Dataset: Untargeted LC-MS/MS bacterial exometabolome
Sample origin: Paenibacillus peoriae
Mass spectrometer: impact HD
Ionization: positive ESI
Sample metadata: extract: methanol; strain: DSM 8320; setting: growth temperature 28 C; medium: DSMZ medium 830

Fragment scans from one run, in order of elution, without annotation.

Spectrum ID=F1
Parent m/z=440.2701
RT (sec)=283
Peak m/z;INTENSITY
299.2409;100
300.2455;17
268.2529;10
172.9922;8
269.2408;7
359.2067;7
243.2088;6
98.0566;6
109.0585;6
252.9472;6
123.0739;5
98.9411;5
298.9355;5
339.1650;4
316.9487;4
//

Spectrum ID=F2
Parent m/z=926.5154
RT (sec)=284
Peak m/z;INTENSITY
204.0600;100
126.0154;35
168.0326;24
186.0469;21
407.1578;16
923.0227;13
138.0175;12
222.0737;12
205.0636;11
127.0181;6
107.9239;5
408.1560;5
924.0307;5
845.0909;5
//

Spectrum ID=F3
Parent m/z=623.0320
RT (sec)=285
Peak m/z;INTENSITY
623.0313;100
540.0029;87
477.9835;37
558.0141;30
455.9805;17
393.9601;17
475.9865;16
413.9672;11
415.9625;11
541.0076;9
331.9389;8
351.9456;7
457.9738;6
289.9266;5
290.9106;4
//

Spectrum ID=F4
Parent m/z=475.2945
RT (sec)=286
Peak m/z;INTENSITY
419.2088;100
299.2408;38
420.2107;20
300.2453;15
194.9754;10
401.1974;10
307.0957;9
251.0273;7
421.2145;6
339.2349;6
363.1596;6
120.9272;5
176.9609;3
109.0581;3
402.1985;2
308.0981;2
213.0543;2
//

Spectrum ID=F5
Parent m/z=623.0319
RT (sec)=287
Peak m/z;INTENSITY
623.0319;100
540.0037;79
477.9841;32
558.0163;26
393.9600;16
475.9869;15
455.9799;14
413.9673;10
541.0055;9
415.9626;9
331.9408;8
353.9428;6
289.9265;6
351.9463;4
457.9766;4
559.0181;4
//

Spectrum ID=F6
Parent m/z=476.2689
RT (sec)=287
Peak m/z;INTENSITY
419.2104;100
251.0255;30
299.2399;29
307.0936;28
363.1607;26
420.2127;23
194.9751;15
401.2016;12
308.0973;10
339.2343;8
300.2440;7
421.2154;5
323.1378;5
340.2309;4
364.1708;4
64.9251;4
//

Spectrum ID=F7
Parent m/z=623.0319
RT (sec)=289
Peak m/z;INTENSITY
623.0310;100
540.0034;75
477.9816;30
558.0139;26
475.9856;15
393.9606;13
455.9821;10
415.9627;10
413.9662;10
541.0058;8
331.9396;8
351.9467;6
457.9760;4
373.9578;4
291.9211;4
478.9805;4
//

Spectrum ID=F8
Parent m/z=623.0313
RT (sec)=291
Peak m/z;INTENSITY
623.0323;100
540.0033;85
477.9831;33
558.0137;29
475.9867;17
393.9619;14
455.9808;14
415.9626;12
413.9683;10
541.0048;9
331.9408;7
351.9486;6
289.9245;5
353.9402;5
457.9749;5
478.9880;5
//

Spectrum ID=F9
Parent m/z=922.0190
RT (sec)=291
Peak m/z;INTENSITY
922.0175;100
789.9962;6
228.9600;5
592.9205;5
//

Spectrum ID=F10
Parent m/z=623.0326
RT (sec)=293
Peak m/z;INTENSITY
623.0323;100
540.0031;77
558.0131;32
477.9828;29
475.9860;16
393.9604;14
455.9807;13
415.9642;10
413.9690;10
331.9392;8
541.0067;7
351.9487;6
478.9856;4
457.9809;4
//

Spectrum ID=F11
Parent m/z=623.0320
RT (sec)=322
Peak m/z;INTENSITY
623.0319;100
540.0028;92
477.9833;34
558.0150;30
475.9870;20
393.9593;19
415.9652;17
455.9800;14
413.9690;11
331.9387;10
541.0059;8
351.9478;6
289.9266;5
457.9768;5
353.9393;4
//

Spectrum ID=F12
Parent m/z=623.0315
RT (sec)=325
Peak m/z;INTENSITY
623.0321;100
540.0031;83
477.9827;31
558.0158;23
455.9804;17
475.9860;17
393.9586;15
415.9618;12
413.9686;9
541.0020;8
289.9271;8
331.9392;7
353.9423;7
//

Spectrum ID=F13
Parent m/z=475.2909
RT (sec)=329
Peak m/z;INTENSITY
307.0943;100
251.0247;92
363.1615;82
364.1621;19
308.0982;15
419.2271;11
473.3389;11
252.0293;9
337.0887;8
104.9493;7
269.0371;6
228.9598;5
//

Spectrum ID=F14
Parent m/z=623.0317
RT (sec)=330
Peak m/z;INTENSITY
623.0320;100
540.0032;74
477.9831;33
558.0170;24
475.9869;19
393.9597;15
455.9801;12
413.9665;11
415.9616;9
541.0071;9
351.9471;8
331.9396;6
457.9774;5
493.9998;4
559.0186;4
478.9818;4
289.9250;4
311.9304;4
//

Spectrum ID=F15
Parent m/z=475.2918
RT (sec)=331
Peak m/z;INTENSITY
307.0926;100
251.0261;74
363.1610;73
473.3394;51
364.1629;28
308.0936;11
309.0990;8
419.2238;7
252.0263;6
228.9601;5
365.1586;5
186.9623;5
253.0329;5
147.0812;4
269.0407;4
162.0195;4
80.9011;4
128.9141;3
//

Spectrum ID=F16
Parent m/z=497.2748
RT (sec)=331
Peak m/z;INTENSITY
497.2765;100
441.2116;24
166.9762;7
249.0904;7
186.9699;7
82.8967;6
268.9804;6
442.2070;5
104.9497;5
181.0564;5
248.9836;4
385.1385;4
//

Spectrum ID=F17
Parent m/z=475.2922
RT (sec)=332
Peak m/z;INTENSITY
307.0924;100
251.0273;89
363.1602;83
308.0978;22
473.3395;20
252.0283;15
364.1629;12
419.2237;10
104.9489;7
228.9591;6
186.9650;5
253.0305;4
365.1680;3
//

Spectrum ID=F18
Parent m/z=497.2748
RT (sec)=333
Peak m/z;INTENSITY
497.2748;100
441.2074;24
104.9499;12
442.2151;11
186.9679;7
128.9175;5
337.0925;4
315.1650;3
//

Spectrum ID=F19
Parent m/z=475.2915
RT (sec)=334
Peak m/z;INTENSITY
307.0949;100
363.1602;96
251.0258;89
364.1632;28
308.0969;22
473.3383;22
252.0272;12
419.2272;11
104.9496;7
228.9594;5
365.1645;5
174.9853;4
253.0308;4
186.9651;3
91.0086;3
191.0049;3
//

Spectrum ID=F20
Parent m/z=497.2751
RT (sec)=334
Peak m/z;INTENSITY
497.2752;100
441.2077;26
442.2147;7
186.9650;5
104.9482;4
385.1429;4
128.9160;3
217.0547;2
//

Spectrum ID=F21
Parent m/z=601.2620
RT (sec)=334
Peak m/z;INTENSITY
519.2573;100
520.2588;43
521.2628;10
228.9591;3
//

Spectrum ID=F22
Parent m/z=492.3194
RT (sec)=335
Peak m/z;INTENSITY
363.1595;100
307.0942;70
251.0249;38
419.2274;23
364.1640;21
308.0990;14
420.2267;11
441.1961;9
186.9665;8
104.9490;7
147.0792;6
268.9796;6
252.0347;5
251.1164;4
325.1066;4
237.0897;4
353.0775;4
385.1499;3
//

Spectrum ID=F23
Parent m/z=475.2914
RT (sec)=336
Peak m/z;INTENSITY
307.0931;100
251.0259;84
363.1608;83
364.1631;19
308.0976;15
252.0301;10
419.2280;7
473.3398;6
269.0374;3
325.1095;3
365.1700;3
174.9859;2
420.2326;2
//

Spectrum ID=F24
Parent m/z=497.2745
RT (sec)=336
Peak m/z;INTENSITY
497.2751;100
441.2094;23
442.2127;10
186.9638;2
443.2127;2
385.1438;2
128.9178;1
118.9308;1
364.1689;1
309.1016;1
247.0989;1
365.1702;1
//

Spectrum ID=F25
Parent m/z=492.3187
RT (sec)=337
Peak m/z;INTENSITY
363.1619;100
307.0923;78
251.0257;36
419.2265;29
364.1663;23
308.0981;12
441.2089;12
420.2318;9
104.9495;8
252.0310;6
475.2899;5
269.0381;4
186.9663;3
421.2374;3
309.0995;2
231.0562;2
365.1663;2
147.0820;2
//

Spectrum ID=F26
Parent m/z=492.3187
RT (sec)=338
Peak m/z;INTENSITY
363.1613;100
307.0952;65
364.1631;26
419.2253;26
251.0257;21
308.0971;14
420.2325;8
186.9652;8
252.0270;5
441.2132;4
162.0156;4
176.0331;4
475.2901;3
365.1641;3
104.9496;3
253.9975;3
123.0432;3
295.1361;3
476.2987;3
//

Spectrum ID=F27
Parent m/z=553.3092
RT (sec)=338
Peak m/z;INTENSITY
363.1594;100
307.0939;35
419.2268;16
550.6277;15
364.1640;13
228.9589;13
251.0305;12
551.6290;9
186.9680;6
222.9478;5
252.0318;5
365.1733;4
420.2253;4
127.0485;4
78.9733;4
224.9166;4
551.2607;4
493.2645;3
//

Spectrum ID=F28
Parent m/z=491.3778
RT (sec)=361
Peak m/z;INTENSITY
491.3789;100
184.8599;18
363.1609;12
186.9707;10
307.0962;10
104.9495;10
105.9512;7
353.2566;6
403.3181;6
419.2285;5
183.0412;5
193.0565;5
162.0159;4
489.2814;4
80.8997;4
228.9626;4
266.8725;4
//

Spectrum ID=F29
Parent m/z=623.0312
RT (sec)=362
Peak m/z;INTENSITY
623.0328;100
540.0037;88
477.9845;38
558.0133;32
415.9643;15
393.9584;14
455.9820;14
413.9683;13
475.9886;13
331.9380;11
541.0096;11
351.9443;6
289.9245;6
228.9579;5
115.0453;5
457.9757;5
//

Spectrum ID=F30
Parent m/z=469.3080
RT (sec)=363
Peak m/z;INTENSITY
469.3082;100
104.9481;20
184.8615;15
188.1377;10
128.9141;9
212.2120;7
176.0335;6
205.0182;6
162.9190;5
222.9383;5
//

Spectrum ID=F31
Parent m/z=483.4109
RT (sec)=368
Peak m/z;INTENSITY
202.1534;100
86.0495;80
185.1259;51
118.0827;37
381.3365;35
100.0690;30
128.0694;29
254.2277;15
203.1591;13
83.0369;13
214.1577;11
481.2415;9
184.8594;7
186.9670;7
255.2303;7
282.2283;7
172.9476;6
101.0720;6
196.1418;5
176.0308;5
170.1242;5
213.1759;5
151.1191;5
315.2421;5
//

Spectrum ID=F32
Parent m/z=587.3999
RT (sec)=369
Peak m/z;INTENSITY
505.3930;100
506.3960;36
186.9675;5
175.0073;4
520.2634;3
242.8274;3
507.3944;3
519.2532;2
403.3202;2
558.0208;2
346.7758;2
//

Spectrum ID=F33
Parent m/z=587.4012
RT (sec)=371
Peak m/z;INTENSITY
505.3940;100
506.3983;36
507.4009;8
184.8601;7
176.0360;6
519.2628;6
337.0898;5
242.8329;4
346.7709;4
425.1953;4
205.0158;4
579.9539;4
//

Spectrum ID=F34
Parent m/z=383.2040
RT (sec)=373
Peak m/z;INTENSITY
301.1954;100
184.8626;25
302.1978;16
104.9480;14
193.0582;7
301.1474;6
217.0203;5
123.0027;5
185.8610;5
//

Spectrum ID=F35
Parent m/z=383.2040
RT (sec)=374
Peak m/z;INTENSITY
301.1967;100
302.2002;14
104.9481;11
184.8604;10
80.8997;5
255.1042;5
381.1858;5
//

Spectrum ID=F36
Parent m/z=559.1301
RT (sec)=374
Peak m/z;INTENSITY
559.1297;100
301.1974;34
184.8590;26
357.0546;18
228.9615;14
519.2589;12
302.1982;10
223.0384;10
268.9758;9
299.0432;9
225.0442;9
301.0424;8
224.0410;7
302.0442;7
186.9668;7
227.0252;6
284.9895;6
137.0255;6
286.9831;6
196.9645;5
471.4093;5
128.9110;5
64.9270;5
501.3962;5
//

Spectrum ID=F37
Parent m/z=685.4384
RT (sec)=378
Peak m/z;INTENSITY
685.4362;100
519.2575;33
520.2687;11
184.8575;9
346.7752;7
549.4927;6
266.8731;6
519.4135;6
228.9585;6
547.4704;6
329.0441;4
237.1988;4
163.9768;4
//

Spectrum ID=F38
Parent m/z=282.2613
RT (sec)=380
Peak m/z;INTENSITY
130.0875;100
83.0372;71
88.0295;66
97.0197;62
95.0405;52
121.0601;44
//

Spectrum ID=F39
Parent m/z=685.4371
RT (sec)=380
Peak m/z;INTENSITY
685.4390;100
519.2572;23
519.4089;12
184.8604;11
520.2593;7
228.9557;6
683.4422;5
269.8481;4
549.4944;4
547.4794;4
545.4509;4
120.9235;3
548.4792;3
124.9802;3
311.2375;3
267.8765;3
280.2451;3
//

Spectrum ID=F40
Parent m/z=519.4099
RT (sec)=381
Peak m/z;INTENSITY
519.4095;100
381.2891;11
162.8768;5
184.8603;5
104.9493;4
417.3350;4
186.9660;3
123.0779;3
517.3762;3
382.2878;2
444.3780;2
517.2233;2
517.4630;2
431.3455;2
245.0568;1
//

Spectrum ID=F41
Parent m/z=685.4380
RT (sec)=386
Peak m/z;INTENSITY
685.4379;100
519.2584;21
184.8584;11
520.2585;7
228.9598;4
549.4847;4
244.9341;3
346.7752;3
337.0893;3
683.4252;2
547.4575;2
//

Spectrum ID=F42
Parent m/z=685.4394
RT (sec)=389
Peak m/z;INTENSITY
685.4391;100
519.2546;17
533.4274;13
534.4261;6
184.8596;6
520.2597;4
284.7975;4
228.9656;3
266.8763;3
242.8308;3
323.1436;3
521.2750;3
302.8077;2
//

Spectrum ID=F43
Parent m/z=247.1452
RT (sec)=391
Peak m/z;INTENSITY
124.0476;100
148.0514;23
184.8596;15
107.0168;12
104.9498;10
125.0504;9
165.0842;8
166.9767;7
189.0870;6
107.9253;5
//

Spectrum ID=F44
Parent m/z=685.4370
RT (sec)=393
Peak m/z;INTENSITY
685.4358;100
519.2523;10
520.2556;5
184.8565;4
346.7726;4
533.4300;3
186.9676;2
523.4693;2
643.4272;2
415.1553;2
284.7948;2
183.0251;2
163.9780;2
370.7842;2
344.7810;2
//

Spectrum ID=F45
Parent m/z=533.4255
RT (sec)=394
Peak m/z;INTENSITY
533.4238;100
184.8615;11
431.3560;11
363.1584;7
104.9482;4
531.4344;4
531.3723;4
530.4194;3
128.0688;3
531.2568;3
458.3948;3
432.3558;2
531.3289;2
224.8580;2
242.8272;2
//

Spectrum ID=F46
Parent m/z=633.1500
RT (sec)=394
Peak m/z;INTENSITY
633.1516;100
357.0560;14
358.0548;10
301.0413;10
225.0388;9
356.0598;9
329.2288;8
223.0391;8
286.9923;7
184.8585;6
355.0555;6
299.0482;6
224.0448;5
167.0215;5
346.7799;5
72.9959;4
300.0471;4
373.0897;4
303.0076;3
359.0119;3
330.2375;3
285.9899;3
227.0255;3
374.0946;3
91.0116;3
375.0721;2
359.0476;2
123.0010;2
//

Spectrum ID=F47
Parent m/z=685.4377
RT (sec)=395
Peak m/z;INTENSITY
685.4376;100
519.2542;13
520.2556;4
446.7151;3
184.8583;3
683.4598;2
185.8657;2
247.9022;1
547.4639;1
//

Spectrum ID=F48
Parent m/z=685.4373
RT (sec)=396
Peak m/z;INTENSITY
685.4388;100
519.2576;5
184.8585;2
185.8604;2
237.0906;2
549.4981;2
520.2593;2
221.0887;1
349.1871;1
123.0397;1
//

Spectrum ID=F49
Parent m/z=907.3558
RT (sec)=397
Peak m/z;INTENSITY
907.3555;100
887.3856;1
886.3723;1
124.0475;1
247.1475;1
809.3256;1
769.2891;1
888.3897;1
765.4677;1
515.2035;1
//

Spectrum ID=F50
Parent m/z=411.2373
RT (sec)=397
Peak m/z;INTENSITY
329.2283;100
330.2332;18
184.8610;13
123.0002;9
181.0544;8
104.9496;7
329.1409;6
179.0431;5
//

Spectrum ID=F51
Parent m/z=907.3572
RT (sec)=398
Peak m/z;INTENSITY
907.3585;100
886.3889;2
247.1455;1
887.3793;1
516.1957;1
119.0449;1
888.3922;1
184.8548;1
768.2819;1
404.7481;1
//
